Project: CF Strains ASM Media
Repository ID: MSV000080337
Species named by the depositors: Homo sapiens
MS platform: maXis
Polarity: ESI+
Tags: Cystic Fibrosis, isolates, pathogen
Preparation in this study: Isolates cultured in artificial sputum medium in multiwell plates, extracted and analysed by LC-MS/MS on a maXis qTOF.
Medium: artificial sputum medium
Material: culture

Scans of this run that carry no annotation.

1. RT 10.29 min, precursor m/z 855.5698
855.5663 : 1000
434.2544 : 246
416.2398 : 213
619.4277 : 203
415.2269 : 190
433.2424 : 177
420.2017 : 175
692.4384 : 175
853.5421 : 155
350.1796 : 144
358.1684 : 142
691.4383 : 142
436.2407 : 140
602.4751 : 140
280.2964 : 134
852.3127 : 131
547.2988 : 127
688.4631 : 127
316.2389 : 123
674.4999 : 121
260.1603 : 119
299.1813 : 119
550.3583 : 119
297.1458 : 116
293.1740 : 114
305.9770 : 114
569.2790 : 114
454.2255 : 112
606.4044 : 112
184.0686 : 110
206.1650 : 110
319.1965 : 110
376.1972 : 110
397.1904 : 110
516.3602 : 110
206.0851 : 108

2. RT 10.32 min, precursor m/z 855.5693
855.5710 : 1000
433.2418 : 325
415.2193 : 256
852.5515 : 249
305.9861 : 188
851.5136 : 185
489.3056 : 169
691.4307 : 153
421.1936 : 141
416.2174 : 135
434.2413 : 132
517.3212 : 121
314.1945 : 109
796.5569 : 106
177.1366 : 103
503.3378 : 101
780.4868 : 101
289.2087 : 100
689.4731 : 100
229.1161 : 96
684.4329 : 96
200.1163 : 95
466.8780 : 95
311.2978 : 93
378.2031 : 93
488.8865 : 88
253.1517 : 87
273.1605 : 87
303.2072 : 87
306.9953 : 87
322.1760 : 87
371.2325 : 87
611.5059 : 87
121.0984 : 85
175.1185 : 85
260.1609 : 85

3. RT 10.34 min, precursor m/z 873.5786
873.5750 : 1000
813.5617 : 354
692.6380 : 245
871.5942 : 227
262.0760 : 207
814.5622 : 164
869.6800 : 164
146.9848 : 160
118.0553 : 158
491.2762 : 158
311.2628 : 144
328.8540 : 144
390.2957 : 144
792.5839 : 144
185.1193 : 142
870.6949 : 142
828.6339 : 140
184.0768 : 133
218.2037 : 131
305.9793 : 131
611.3292 : 131
260.1652 : 128
602.4422 : 128
761.3522 : 126
213.1098 : 122
369.3467 : 122
869.7651 : 122
235.9363 : 119
319.2108 : 119
291.2135 : 117
407.2286 : 117
505.4854 : 117
619.4614 : 117
680.4503 : 117
760.4091 : 117
688.3860 : 115

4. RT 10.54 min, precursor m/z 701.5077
184.0735 : 1000
701.5071 : 770
260.1664 : 130
157.1230 : 124
699.4462 : 119
185.0761 : 114
589.3815 : 96
563.5067 : 80
699.3560 : 80
124.9960 : 78
261.1712 : 77
459.3231 : 72
314.1982 : 70
375.1836 : 67
429.2812 : 61
591.3782 : 60
590.4011 : 57
382.2323 : 55
376.1694 : 54
606.5457 : 54
411.2646 : 52
78.9139 : 50
259.7509 : 50
117.0919 : 50
233.1781 : 50
141.1396 : 49
371.2532 : 49
111.0773 : 47
181.0820 : 47
203.1299 : 47
319.2110 : 46
174.1624 : 45
266.1006 : 45
289.0906 : 45
307.2125 : 44
358.2269 : 44

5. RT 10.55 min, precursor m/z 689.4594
689.4605 : 1000
549.4904 : 552
175.1318 : 261
551.4996 : 243
687.4445 : 203
261.1689 : 183
552.5134 : 158
646.3746 : 155
221.1618 : 131
550.4879 : 131
603.4713 : 130
235.1380 : 126
215.0353 : 121
229.1524 : 121
117.0919 : 119
295.1978 : 119
290.1528 : 117
648.4230 : 114
134.0954 : 112
161.0983 : 112
181.0820 : 112
260.1611 : 112
417.0186 : 112
240.2397 : 110
268.1148 : 110
99.1138 : 108
687.3915 : 107
619.5101 : 105
151.1055 : 103
179.1053 : 103
187.1452 : 103
209.1327 : 103
263.1283 : 103
309.1353 : 103
295.2302 : 101
603.4030 : 101

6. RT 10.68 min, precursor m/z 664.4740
664.4741 : 1000
264.2699 : 545
495.2678 : 311
87.0455 : 298
551.3237 : 213
662.4670 : 207
288.1168 : 200
607.3856 : 200
608.4006 : 198
511.3482 : 193
552.3649 : 180
200.1192 : 161
334.2472 : 161
493.3266 : 161
268.3036 : 156
300.2310 : 156
436.2676 : 154
396.2246 : 150
477.2958 : 148
187.1099 : 146
231.1669 : 141
497.2601 : 139
294.2917 : 137
384.2909 : 135
427.6972 : 133
283.2788 : 130
319.2074 : 130
553.3452 : 130
397.2778 : 128
528.4077 : 128
438.2154 : 126
440.2340 : 126
549.3458 : 126
602.5731 : 126
269.3042 : 124
496.2686 : 124

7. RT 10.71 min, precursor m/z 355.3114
355.3105 : 1000
158.0839 : 171
172.1021 : 144
159.0898 : 106
143.0851 : 93
182.0623 : 90
125.9611 : 87
341.2943 : 84
342.0770 : 81
149.0695 : 80
166.0865 : 78
204.1777 : 75
265.2711 : 72
242.1475 : 70
187.0582 : 69
171.0962 : 64
120.0442 : 63
229.8872 : 54
75.9352 : 50
202.1518 : 49
214.1355 : 49
230.0892 : 47
233.1750 : 46
328.2812 : 44
143.1541 : 38
340.3569 : 35

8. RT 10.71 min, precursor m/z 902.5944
902.5914 : 1000
900.5814 : 145
899.6026 : 144
627.5266 : 120
117.0897 : 113
293.1776 : 111
676.3497 : 109
309.1273 : 108
536.3193 : 106
289.2089 : 99
483.7098 : 99
564.2252 : 99
610.4056 : 96
87.0436 : 92
327.1081 : 92
186.1214 : 91
465.1661 : 91
775.5858 : 91
169.0456 : 89
524.2712 : 87
175.1343 : 84
429.2773 : 84
898.1683 : 84
307.1592 : 82
843.5900 : 82
359.1944 : 80
370.1533 : 80
882.6100 : 80
364.1694 : 79
738.4898 : 79
757.5505 : 79
842.5743 : 79
203.1281 : 77
676.5152 : 77
810.9224 : 77
899.6802 : 77

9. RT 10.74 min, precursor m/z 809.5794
87.0439 : 1000
200.1214 : 672
203.1290 : 650
807.5250 : 429
117.0906 : 412
291.2173 : 370
184.0743 : 359
258.1664 : 308
515.3212 : 275
261.1689 : 267
806.5829 : 227
809.5762 : 218
643.5251 : 211
457.2747 : 192
319.2123 : 189
287.1824 : 181
293.7092 : 181
807.6087 : 176
316.7042 : 167
345.2281 : 167
499.5728 : 163
325.7043 : 161
206.1397 : 159
316.2067 : 156
204.1240 : 154
262.1725 : 154
349.2488 : 154
177.1158 : 152
308.2486 : 152
531.3413 : 152
325.2103 : 150
229.1440 : 148
237.1840 : 148
247.1737 : 148
337.2287 : 148
476.3031 : 148

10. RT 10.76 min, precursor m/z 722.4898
577.5190 : 1000
184.0738 : 914
605.5533 : 887
719.4651 : 796
719.4322 : 773
578.5210 : 720
722.4911 : 633
542.4873 : 597
719.5109 : 597
719.3809 : 565
267.0844 : 552
720.4811 : 543
87.0430 : 484
185.0761 : 452
265.2547 : 443
579.5341 : 416
221.0779 : 380
499.2948 : 366
249.0802 : 362
704.5174 : 362
609.3494 : 358
623.4650 : 353
627.5410 : 344
124.9969 : 339
318.2173 : 330
671.4232 : 330
195.0896 : 321
533.3359 : 312
670.4057 : 312
265.2786 : 294
123.1172 : 290
233.1751 : 290
404.3177 : 290
549.3259 : 290
543.3813 : 280
185.1059 : 276

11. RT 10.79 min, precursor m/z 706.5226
184.0734 : 1000
706.5228 : 348
185.0777 : 251
563.5033 : 168
482.2678 : 150
552.4260 : 140
438.2792 : 122
703.5797 : 119
124.9977 : 116
595.4088 : 116
80.9755 : 107
446.3459 : 103
95.0827 : 102
166.1478 : 102
495.2652 : 102
703.5263 : 100
135.1262 : 97
165.1245 : 97
703.5086 : 97
457.3148 : 95
268.3034 : 92
490.4391 : 92
539.3015 : 92
118.0963 : 90
280.1898 : 89
290.1458 : 89
243.1041 : 87
238.0783 : 86
326.2671 : 85
205.1558 : 83
233.1779 : 83
239.2360 : 83
418.2630 : 83
312.1190 : 82
109.1000 : 80
647.3779 : 80

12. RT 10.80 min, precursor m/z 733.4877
184.0740 : 1000
733.4849 : 369
177.1207 : 317
591.5317 : 269
215.1611 : 259
617.5087 : 216
589.5159 : 213
593.5217 : 175
235.1519 : 166
729.7005 : 166
273.2013 : 164
288.1907 : 162
81.0310 : 149
175.1344 : 142
293.1982 : 140
140.9626 : 136
206.1402 : 136
213.1709 : 136
507.4675 : 136
508.8701 : 134
594.5488 : 129
603.4275 : 129
731.5288 : 129
158.1236 : 127
252.1788 : 127
369.2209 : 127
717.4290 : 127
212.0579 : 125
615.4355 : 125
221.1412 : 123
99.0801 : 121
115.0744 : 121
131.0991 : 121
137.1092 : 121
157.1294 : 121
286.9384 : 121

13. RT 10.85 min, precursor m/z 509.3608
509.3572 : 1000
397.2358 : 408
256.2634 : 153
398.2345 : 127
283.2632 : 106
283.1728 : 101
71.8769 : 95
124.1162 : 94
356.2471 : 92
308.3381 : 89
336.0014 : 86
168.0985 : 81
268.2907 : 81
133.0873 : 79
217.1627 : 79
362.1355 : 72
397.2773 : 72
397.3216 : 72
467.3254 : 71
123.0423 : 70
111.1172 : 69
252.2262 : 67
362.1808 : 66
97.1036 : 65
135.0871 : 65
151.1422 : 65
166.1199 : 65
506.3495 : 65
506.2817 : 64
285.2808 : 62
256.2229 : 61
329.1752 : 61
184.8897 : 60
250.8611 : 59
377.1931 : 59
285.1085 : 57

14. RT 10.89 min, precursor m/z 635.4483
635.4466 : 1000
633.4351 : 287
521.3065 : 138
523.3259 : 134
264.2699 : 130
524.3327 : 125
633.4978 : 70
522.3185 : 65
410.1922 : 62
411.1967 : 54
577.3853 : 54
282.2828 : 51
409.1831 : 48
147.1198 : 45
264.3137 : 45
449.4512 : 45
151.1470 : 43
160.1384 : 43
265.2727 : 43
632.3896 : 43
253.8736 : 42
375.8160 : 42
633.5487 : 42
122.0717 : 41
104.0846 : 41
168.1088 : 41
205.0991 : 41
199.1363 : 39
215.1461 : 39
87.0455 : 38
574.4366 : 38
402.1822 : 37
135.1144 : 36
581.3806 : 36
632.6190 : 36
155.0702 : 36

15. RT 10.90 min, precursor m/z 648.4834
264.2675 : 1000
406.2234 : 422
304.1526 : 420
378.2260 : 384
190.1247 : 234
282.2783 : 196
335.2074 : 196
245.1195 : 194
286.1445 : 186
490.3586 : 169
333.2305 : 163
360.2128 : 159
303.3010 : 154
269.1444 : 150
645.4642 : 130
211.2084 : 129
239.1134 : 127
265.2781 : 125
147.1126 : 123
252.2712 : 119
255.1548 : 119
325.1231 : 117
345.1613 : 117
274.1176 : 115
322.1593 : 115
336.2272 : 115
463.3118 : 113
630.6871 : 111
646.6830 : 111
205.1845 : 109
464.2964 : 109
217.8428 : 106
250.9807 : 106
379.2262 : 106
629.5403 : 106
602.4415 : 104

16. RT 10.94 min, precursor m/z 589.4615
587.5461 : 1000
264.2654 : 221
479.2961 : 206
133.0816 : 191
587.4070 : 186
313.1986 : 181
285.2809 : 172
569.5930 : 162
202.0899 : 150
300.1143 : 147
535.3168 : 147
478.3304 : 145
173.0808 : 142
466.3077 : 142
252.8803 : 137
546.3399 : 137
337.2744 : 135
558.0385 : 135
367.1772 : 132
529.4780 : 132
257.1790 : 130
237.1503 : 127
269.2490 : 127
293.8931 : 127
309.3304 : 127
344.3311 : 127
460.3389 : 125
529.2767 : 125
543.3539 : 125
233.1753 : 123
368.1735 : 123
450.3707 : 123
247.2036 : 120
260.1678 : 120
547.4299 : 118
311.2983 : 115

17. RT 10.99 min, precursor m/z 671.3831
671.3843 : 1000
87.0457 : 201
669.4370 : 185
99.0822 : 177
283.2932 : 167
72.8934 : 165
279.0846 : 165
311.2988 : 165
155.1395 : 162
211.0575 : 157
669.6013 : 157
253.0635 : 146
430.2707 : 146
419.3725 : 144
157.1291 : 141
483.0370 : 136
154.1655 : 134
257.0955 : 134
282.0700 : 134
489.3311 : 134
192.0722 : 131
271.1146 : 131
371.1562 : 131
596.6155 : 131
208.0619 : 129
575.4764 : 129
259.1522 : 126
262.1722 : 126
283.2029 : 126
470.3685 : 121
195.1479 : 118
264.2717 : 118
273.1247 : 118
615.4805 : 118
156.8476 : 116
314.3076 : 116

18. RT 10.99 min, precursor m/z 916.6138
916.6142 : 1000
912.6264 : 186
914.5959 : 164
321.1389 : 157
746.4851 : 153
149.1279 : 151
419.1567 : 151
378.1900 : 144
300.8033 : 140
222.1149 : 137
317.2076 : 135
391.2840 : 135
323.1548 : 131
131.0353 : 129
913.6528 : 126
158.9659 : 120
293.1729 : 120
226.9453 : 115
376.2555 : 115
91.0312 : 113
288.1887 : 109
360.1840 : 109
376.1782 : 109
489.4190 : 109
261.1657 : 106
605.4216 : 106
579.3885 : 104
232.8899 : 100
149.0259 : 98
410.1102 : 98
438.2156 : 98
477.2265 : 95
523.2252 : 95
857.5949 : 95
314.1808 : 91
492.3126 : 91

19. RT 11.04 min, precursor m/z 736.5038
184.0724 : 1000
733.4785 : 904
736.5025 : 687
733.4449 : 395
164.0089 : 362
237.0755 : 315
734.4363 : 315
239.0920 : 313
732.5226 : 302
120.9650 : 271
733.5882 : 240
734.4965 : 235
620.3116 : 214
313.2684 : 199
647.4182 : 199
308.1492 : 183
185.0745 : 173
296.1324 : 170
185.9125 : 163
623.3706 : 160
98.0971 : 158
156.0468 : 158
204.2116 : 158
337.2774 : 158
257.1015 : 155
733.5258 : 155
265.1025 : 152
221.0946 : 150
299.1193 : 150
427.2325 : 150
351.3187 : 147
472.1155 : 147
165.0939 : 145
240.0931 : 145
405.2572 : 145
675.4810 : 145

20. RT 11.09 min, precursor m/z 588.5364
588.5352 : 1000
187.0611 : 242
243.2005 : 239
176.1039 : 196
143.0115 : 190
130.1586 : 184
243.2811 : 184
214.1181 : 182
585.8805 : 176
310.3554 : 173
430.3037 : 167
113.0575 : 164
543.3723 : 164
103.0387 : 161
303.2734 : 158
475.2398 : 158
585.4694 : 153
329.2040 : 150
88.1134 : 144
558.0148 : 144
149.1255 : 141
234.1841 : 141
245.1668 : 141
313.2711 : 138
387.2310 : 138
441.3212 : 138
586.5782 : 138
184.1336 : 135
262.2527 : 135
346.1667 : 135
429.2570 : 135
487.3368 : 135
586.2895 : 135
586.5302 : 135
586.2414 : 133
175.0582 : 130

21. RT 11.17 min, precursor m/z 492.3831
492.3822 : 1000
242.1180 : 101
336.8142 : 88
489.1242 : 87
255.1548 : 86
318.7920 : 86
294.3267 : 82
484.2871 : 80
350.3732 : 77
355.8118 : 75
269.2617 : 72
294.7932 : 72
423.7188 : 72
448.0572 : 67
253.1804 : 65
319.1470 : 65
489.3044 : 64
263.1644 : 62
489.2649 : 62
255.1262 : 61
162.9098 : 57
346.1221 : 57
433.3437 : 57
340.3365 : 56
227.1976 : 54
307.1523 : 54
490.4528 : 54
437.2297 : 53
133.9734 : 52
190.8783 : 52
357.1328 : 52
444.4208 : 52
381.7971 : 50
445.2215 : 50
151.0199 : 49
337.8145 : 48

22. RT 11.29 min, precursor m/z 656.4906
656.4835 : 1000
225.0817 : 318
477.3241 : 297
545.3825 : 276
653.4580 : 261
654.4512 : 261
544.3630 : 254
252.2925 : 227
382.3373 : 224
177.0945 : 221
237.1471 : 212
267.0938 : 212
654.5519 : 206
321.2671 : 203
375.2470 : 203
293.0824 : 191
195.0646 : 185
200.1390 : 182
262.1979 : 182
155.0726 : 179
208.1336 : 179
373.2470 : 179
483.3166 : 179
286.2014 : 176
137.0580 : 173
317.2961 : 170
349.9567 : 170
521.2763 : 161
546.4689 : 161
549.5338 : 161
617.5726 : 161
279.2028 : 158
282.1400 : 158
283.1293 : 158
306.2403 : 155
560.6473 : 151

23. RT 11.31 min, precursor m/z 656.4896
656.4870 : 1000
225.0786 : 419
317.2087 : 322
373.2371 : 320
264.1205 : 312
477.3229 : 284
544.3657 : 282
319.2180 : 241
380.3420 : 200
589.5251 : 180
456.1342 : 168
352.2511 : 165
184.8896 : 160
182.0731 : 157
324.7826 : 157
235.1187 : 155
545.3810 : 155
370.2834 : 152
638.5949 : 150
654.5246 : 150
297.2105 : 147
550.3587 : 145
449.4005 : 142
287.2481 : 140
155.1741 : 137
171.0702 : 137
355.1259 : 137
374.3376 : 137
610.4548 : 137
141.8774 : 132
150.0687 : 132
234.9846 : 132
283.2730 : 132
417.3028 : 132
181.1221 : 127
206.1252 : 127

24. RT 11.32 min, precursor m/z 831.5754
831.5850 : 1000
355.0700 : 699
829.5920 : 657
334.1640 : 496
829.5796 : 442
299.0663 : 430
828.5596 : 351
349.2244 : 327
632.6562 : 306
827.4787 : 302
355.0978 : 298
184.0762 : 293
774.5399 : 293
771.5554 : 277
427.2657 : 273
292.2933 : 269
296.1189 : 269
359.0325 : 264
281.0525 : 260
775.5455 : 260
89.0581 : 256
153.0912 : 256
561.4523 : 256
616.5087 : 256
394.2368 : 252
565.0566 : 252
398.1420 : 248
264.2716 : 244
238.9443 : 240
545.3709 : 240
233.1781 : 236
279.0931 : 231
288.1653 : 231
336.2162 : 231
87.0381 : 227
305.1593 : 223

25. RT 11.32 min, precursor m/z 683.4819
615.4958 : 1000
359.0326 : 671
355.0671 : 544
616.5038 : 544
299.0629 : 455
221.0918 : 437
429.0867 : 332
431.0826 : 332
341.0143 : 305
149.0509 : 271
619.5170 : 271
495.2616 : 268
356.0679 : 249
243.9387 : 234
547.8340 : 228
311.3050 : 225
223.0638 : 222
405.2335 : 215
176.1328 : 212
115.0808 : 203
147.0933 : 200
166.9792 : 197
117.0553 : 191
203.1309 : 185
254.1460 : 185
337.2923 : 185
133.0844 : 182
361.0199 : 182
533.3404 : 182
578.9194 : 182
418.0503 : 178
175.1318 : 172
208.0331 : 172
277.1472 : 172
279.9140 : 169
551.3432 : 169

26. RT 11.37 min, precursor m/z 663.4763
661.4606 : 1000
660.5012 : 406
663.4785 : 313
549.3357 : 278
659.5120 : 252
225.0760 : 223
601.4398 : 166
547.3775 : 109
264.2670 : 95
552.3320 : 94
219.1745 : 93
550.3419 : 88
603.4675 : 82
278.2874 : 76
377.2023 : 76
549.3834 : 75
153.1278 : 74
252.2603 : 71
365.2355 : 71
595.2603 : 69
237.1496 : 68
276.1646 : 68
302.1486 : 68
105.0682 : 67
228.1016 : 67
163.0770 : 63
601.5379 : 63
134.0698 : 62
648.5938 : 62
161.1333 : 61
220.1457 : 61
193.1201 : 58
286.1739 : 58
306.1422 : 58
221.1466 : 57
226.0810 : 57

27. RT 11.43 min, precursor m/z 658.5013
658.5003 : 1000
546.3745 : 262
656.4857 : 123
225.0752 : 89
434.2530 : 74
547.3788 : 70
544.3619 : 52
601.4421 : 46
489.3177 : 40
207.0683 : 38
179.0697 : 34
549.3317 : 33
655.4857 : 32
432.2330 : 26
243.0853 : 25
545.3646 : 23
264.1224 : 22
435.2542 : 19
244.0854 : 19
548.3810 : 18
226.0771 : 16
207.1135 : 15
339.2185 : 15
656.5690 : 15
320.1122 : 15
602.4529 : 15
603.4704 : 14
161.0589 : 13
546.4987 : 13
221.1379 : 13
300.2857 : 13
434.3119 : 13
153.0910 : 12
266.1243 : 12
512.3279 : 12
481.3817 : 12

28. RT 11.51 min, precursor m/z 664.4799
664.4840 : 1000
661.4604 : 816
662.4653 : 512
227.0877 : 424
495.2688 : 401
551.3375 : 383
496.2743 : 260
225.0746 : 257
601.4360 : 234
108.0829 : 222
662.6130 : 216
87.0424 : 210
72.0775 : 196
506.1154 : 193
660.9495 : 193
661.6496 : 187
265.0863 : 184
275.1949 : 184
439.2075 : 184
252.2606 : 178
549.3839 : 178
599.3027 : 175
355.2092 : 173
222.1560 : 170
253.2719 : 170
283.2527 : 170
500.6520 : 170
282.2833 : 167
349.1349 : 164
506.3838 : 161
649.3945 : 161
172.1351 : 158
337.2116 : 158
621.3913 : 158
215.1750 : 155
282.0062 : 155

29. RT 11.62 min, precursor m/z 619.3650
619.3682 : 1000
540.0049 : 599
393.9689 : 419
573.3630 : 357
477.9804 : 342
475.9922 : 327
354.9438 : 276
467.3629 : 265
153.0491 : 254
264.2719 : 246
352.9484 : 243
353.1314 : 243
354.3876 : 243
617.5217 : 239
247.9441 : 228
391.9777 : 228
408.6572 : 228
454.0639 : 228
551.3373 : 228
179.1022 : 221
616.5737 : 221
254.1550 : 217
576.4720 : 213
126.0010 : 210
184.9784 : 210
558.0165 : 210
196.1178 : 206
329.1924 : 206
538.0045 : 206
617.3897 : 202
99.9903 : 198
363.2361 : 191
572.4699 : 191
290.0168 : 184
414.9480 : 184
480.3309 : 184

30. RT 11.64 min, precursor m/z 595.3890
595.3881 : 1000
264.2664 : 533
310.3078 : 365
211.0468 : 239
213.0669 : 239
149.0983 : 180
265.2811 : 153
313.2724 : 153
133.0634 : 150
83.0455 : 148
163.1454 : 146
327.3284 : 146
138.0578 : 141
593.4521 : 141
252.2763 : 139
385.2257 : 139
340.3320 : 137
340.3596 : 137
593.3940 : 132
151.1124 : 130
466.4048 : 130
261.2838 : 125
154.8519 : 123
265.1765 : 123
280.0729 : 123
329.1453 : 123
342.3004 : 123
115.0869 : 121
133.0863 : 121
214.0767 : 121
323.2681 : 118
592.5034 : 116
221.1346 : 114
282.2814 : 114
109.0998 : 112
139.0921 : 112

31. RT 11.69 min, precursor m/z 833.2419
355.0691 : 1000
299.0651 : 542
239.0963 : 342
415.0268 : 273
373.0800 : 241
504.1236 : 216
225.0381 : 206
359.0402 : 200
240.0969 : 170
270.9804 : 161
356.0802 : 161
267.1069 : 156
226.0487 : 138
281.0571 : 138
131.0309 : 133
431.0792 : 128
136.0731 : 124
303.9418 : 124
532.3220 : 122
831.6101 : 122
167.0512 : 119
221.0887 : 119
295.1148 : 119
383.4071 : 119
830.5698 : 119
207.0396 : 115
241.1001 : 115
434.0518 : 115
503.1024 : 112
358.0890 : 110
289.1854 : 108
300.0704 : 108
402.9839 : 108
430.0769 : 106
147.0644 : 103
299.1025 : 103

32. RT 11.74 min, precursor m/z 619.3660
540.0042 : 1000
558.0122 : 748
619.3587 : 469
264.2649 : 345
477.9880 : 234
616.5615 : 209
393.9672 : 206
475.9879 : 186
559.0284 : 186
531.4821 : 178
185.9531 : 175
477.3734 : 175
333.9503 : 165
426.7106 : 165
398.9550 : 160
617.5277 : 160
177.0730 : 155
352.1275 : 155
398.2962 : 155
540.9980 : 155
269.2386 : 152
495.9926 : 152
228.9085 : 150
291.2506 : 150
359.2505 : 144
566.3277 : 144
219.1795 : 142
572.4465 : 142
363.2781 : 139
617.5869 : 139
346.2363 : 134
478.0642 : 134
617.4069 : 134
332.9905 : 131
351.1248 : 129
381.2492 : 129

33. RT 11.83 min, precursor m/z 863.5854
863.5859 : 1000
861.5673 : 346
311.1133 : 214
203.1297 : 189
803.5578 : 187
861.6346 : 180
802.5792 : 161
274.1759 : 146
233.1172 : 144
276.1682 : 144
253.0568 : 140
362.1651 : 140
860.6605 : 140
329.1314 : 136
276.8755 : 134
293.1821 : 134
124.0894 : 132
348.1476 : 132
423.2480 : 130
783.5773 : 130
185.1138 : 127
561.3622 : 127
164.0712 : 125
336.2486 : 123
217.1126 : 121
634.4918 : 121
275.1413 : 119
367.1720 : 117
281.1022 : 115
330.1202 : 115
860.8063 : 108
278.1836 : 106
378.1582 : 106
589.4841 : 106
189.0726 : 104
400.3698 : 104

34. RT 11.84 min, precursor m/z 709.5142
260.1647 : 1000
124.0864 : 634
576.5004 : 374
707.5250 : 374
164.0121 : 258
707.4507 : 246
706.5164 : 218
474.3057 : 215
530.3782 : 213
706.4474 : 194
577.4975 : 189
586.4343 : 187
261.1686 : 182
158.1046 : 173
531.3745 : 173
253.0979 : 168
337.3138 : 156
344.1939 : 156
324.2880 : 149
651.3918 : 149
416.3040 : 147
81.8939 : 142
155.1913 : 142
207.9785 : 142
127.0879 : 140
571.4768 : 140
705.4666 : 137
255.1132 : 135
262.1686 : 128
275.2011 : 128
412.1127 : 125
445.2588 : 125
295.1513 : 123
645.5352 : 123
321.2025 : 121
495.2581 : 121

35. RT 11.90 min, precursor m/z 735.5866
391.2587 : 1000
392.2647 : 474
184.0721 : 463
521.3959 : 419
735.5890 : 401
409.2697 : 329
288.1991 : 327
410.2744 : 221
651.5279 : 196
522.4050 : 172
286.1770 : 169
279.1355 : 158
289.1998 : 156
623.4641 : 152
185.0789 : 149
652.5269 : 149
599.5033 : 145
253.1932 : 138
86.0930 : 129
465.3228 : 129
484.2787 : 122
241.1743 : 120
280.1424 : 116
733.5422 : 114
597.4900 : 113
138.1237 : 109
388.2371 : 109
393.2688 : 109
416.2358 : 109
625.4026 : 109
697.4811 : 109
297.1771 : 107
635.5399 : 107
363.2561 : 105
364.2535 : 105
384.1432 : 105

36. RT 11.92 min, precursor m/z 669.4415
669.4415 : 1000
667.6193 : 256
474.3247 : 246
264.2784 : 152
409.2454 : 148
120.0857 : 144
195.0981 : 134
459.2946 : 130
611.4382 : 128
87.0473 : 124
319.2433 : 122
547.4811 : 122
207.0997 : 114
317.2078 : 114
368.3431 : 114
314.2796 : 112
467.0249 : 110
487.2844 : 110
178.9034 : 106
264.1556 : 106
622.3989 : 106
131.0332 : 104
252.2611 : 104
532.3957 : 104
235.0960 : 102
353.2221 : 102
650.4753 : 102
292.1611 : 100
282.2906 : 98
666.4768 : 98
390.2373 : 96
177.0549 : 94
593.3769 : 94
241.1065 : 92
457.2945 : 92
573.4804 : 92

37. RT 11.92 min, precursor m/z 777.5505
777.5511 : 1000
775.5313 : 510
158.9635 : 239
663.4318 : 165
665.4250 : 141
608.3846 : 135
189.1605 : 131
339.1384 : 131
181.0876 : 129
260.1742 : 127
222.0883 : 125
488.3074 : 125
425.3412 : 124
305.1562 : 122
402.2622 : 120
283.1161 : 116
341.1620 : 116
121.1074 : 114
239.0891 : 114
660.5217 : 112
607.3799 : 110
253.1775 : 108
265.0642 : 108
319.2184 : 108
773.5951 : 108
123.1173 : 106
311.2949 : 106
442.2574 : 106
569.3891 : 106
242.1076 : 102
243.1448 : 102
633.5558 : 102
466.2563 : 100
613.3862 : 100
775.2933 : 100
174.1469 : 98

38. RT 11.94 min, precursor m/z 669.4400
669.4408 : 1000
474.3108 : 191
586.4497 : 136
301.1481 : 118
457.2899 : 115
661.9832 : 102
260.1580 : 100
264.2726 : 99
113.0956 : 97
135.1171 : 92
204.1267 : 89
501.3958 : 89
531.3776 : 84
163.1129 : 82
230.1617 : 82
667.5780 : 82
435.4319 : 81
227.7824 : 79
418.2618 : 79
556.2411 : 79
183.1234 : 78
220.1816 : 78
385.9568 : 78
636.9185 : 78
87.1012 : 76
192.0502 : 76
311.2871 : 76
415.2265 : 76
609.3505 : 76
633.5718 : 76
400.3506 : 74
283.2664 : 73
350.2841 : 73
117.0941 : 71
602.4953 : 71
624.5493 : 71

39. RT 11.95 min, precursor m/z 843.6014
843.6058 : 1000
260.1662 : 283
229.1435 : 238
261.1691 : 190
246.1513 : 138
87.0455 : 130
841.7440 : 128
157.1316 : 126
429.2874 : 126
467.3941 : 125
732.4847 : 123
785.5628 : 121
198.1893 : 119
206.1367 : 119
175.1345 : 115
487.3192 : 113
586.4558 : 113
650.5509 : 113
451.1385 : 107
259.1586 : 103
365.2173 : 103
180.1337 : 102
368.2170 : 98
391.3020 : 96
840.6381 : 96
522.4297 : 94
562.3666 : 94
186.1242 : 90
489.3662 : 90
631.4670 : 90
659.3212 : 90
762.5873 : 90
762.6367 : 90
841.6228 : 90
233.1752 : 86
533.3406 : 86

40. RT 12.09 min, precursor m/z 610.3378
610.3435 : 1000
608.3301 : 576
464.8786 : 500
115.0872 : 493
105.0724 : 444
95.0866 : 417
132.1001 : 403
328.2593 : 403
531.3129 : 389
592.5820 : 382
261.1751 : 375
547.4801 : 375
480.2575 : 368
234.0165 : 361
326.2276 : 361
559.8657 : 354
439.3518 : 347
256.1176 : 340
345.0280 : 340
485.0088 : 340
607.4157 : 340
607.5895 : 340
172.9341 : 333
334.7123 : 333
296.3035 : 327
423.4199 : 327
163.1127 : 319
342.2570 : 319
371.3472 : 319
241.2202 : 313
588.8956 : 306
267.9942 : 299
297.2897 : 292
305.1313 : 292
417.2538 : 285
352.2769 : 278
